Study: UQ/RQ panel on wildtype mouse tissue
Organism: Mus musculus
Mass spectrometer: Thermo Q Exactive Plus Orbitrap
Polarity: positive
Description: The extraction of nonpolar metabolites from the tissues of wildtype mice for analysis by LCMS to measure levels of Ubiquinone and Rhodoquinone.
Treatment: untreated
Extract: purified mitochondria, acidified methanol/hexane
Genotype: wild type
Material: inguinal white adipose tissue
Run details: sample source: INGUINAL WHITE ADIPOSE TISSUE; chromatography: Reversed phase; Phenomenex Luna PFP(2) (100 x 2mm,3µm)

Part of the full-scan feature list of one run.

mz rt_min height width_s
669.514 4.42 2.0e4 4
850.701 4.43 5.5e4 5
781.666 4.43 5.4e4 4
984.797 4.43 4.9e4 6
923.197 4.43 3.4e4 4
851.720 4.43 3.3e4 3
637.469 4.43 2.9e4 2
693.451 4.43 2.4e4 9
922.718 4.44 5.9e4 6
822.628 4.44 5.8e4 2
909.724 4.44 5.5e4 5
788.601 4.44 5.2e4 7
781.512 4.44 4.9e4 2
676.523 4.44 4.1e4 7
915.682 4.44 3.3e4 5
810.541 4.44 3.2e4 9
696.601 4.44 3.0e4 5
677.034 4.44 2.9e4 4
823.126 4.44 2.6e4 2
712.050 4.44 2.5e4 5
938.728 4.44 2.3e4 3
895.177 4.44 1.8e4 5
932.704 4.44 1.6e4 4
998.777 4.44 1.5e4 3
952.216 4.44 1.4e4 4
810.565 4.45 6.0e4 4
746.477 4.45 4.3e4 2
753.499 4.45 4.0e4 7
965.711 4.45 3.5e4 3
801.108 4.45 3.1e4 2
879.579 4.45 2.7e4 7
807.674 4.45 2.6e4 4
976.745 4.45 2.5e4 6
683.543 4.45 2.4e4 5
962.745 4.45 2.2e4 5
690.040 4.45 2.2e4 4
695.594 4.45 2.0e4 5
963.733 4.45 1.8e4 4
704.614 4.46 5.8e4 3
654.529 4.46 3.5e4 5
918.706 4.46 3.2e4 18
791.566 4.46 3.0e4 5
655.018 4.46 2.5e4 4
947.725 4.46 1.9e4 16
650.584 4.47 3.2e4 4
632.481 4.47 3.0e4 4
667.528 4.47 2.6e4 6
632.999 4.47 2.3e4 3
865.720 4.48 5.5e4 3
966.777 4.48 4.1e4 7
821.564 4.48 2.4e4 4
905.658 4.48 1.5e4 4
736.045 4.48 1.2e4 4
686.409 4.49 4.7e4 6
762.647 4.49 4.3e4 2
620.546 4.49 3.3e4 4
757.087 4.49 2.9e4 3
782.525 4.49 2.6e4 4
718.555 4.49 2.4e4 4
684.038 4.49 1.5e4 3
736.652 4.50 5.1e4 7
916.675 4.50 5.0e4 2
865.568 4.50 4.1e4 3
734.571 4.50 3.9e4 6
767.648 4.50 1.8e4 7
704.506 4.50 1.5e4 4
733.404 4.51 5.5e4 2
844.639 4.51 5.0e4 3
732.548 4.51 4.4e4 6
627.445 4.51 3.6e4 4
619.442 4.51 2.2e4 7
765.505 4.51 1.8e4 4
630.469 4.51 1.7e4 4
942.721 4.52 5.5e4 5
883.681 4.52 4.3e4 8
934.726 4.52 3.8e4 7
842.674 4.52 3.6e4 6
927.720 4.52 3.3e4 4
623.575 4.52 3.1e4 7
713.060 4.52 2.8e4 5
610.546 4.52 2.7e4 5
618.519 4.52 2.7e4 4
669.527 4.52 2.5e4 6
816.628 4.53 5.9e4 16
857.676 4.53 5.7e4 7
601.531 4.53 5.7e4 5
666.613 4.53 5.7e4 10
917.696 4.53 5.7e4 6
762.559 4.53 5.7e4 4
654.565 4.53 5.6e4 2
943.721 4.53 5.6e4 10
980.800 4.53 5.5e4 4
856.656 4.53 5.4e4 6
802.622 4.53 5.4e4 6
730.554 4.53 5.3e4 3
914.723 4.53 5.3e4 4
650.598 4.53 5.3e4 6
636.568 4.53 5.3e4 5
740.616 4.53 5.0e4 4
690.533 4.53 5.0e4 7
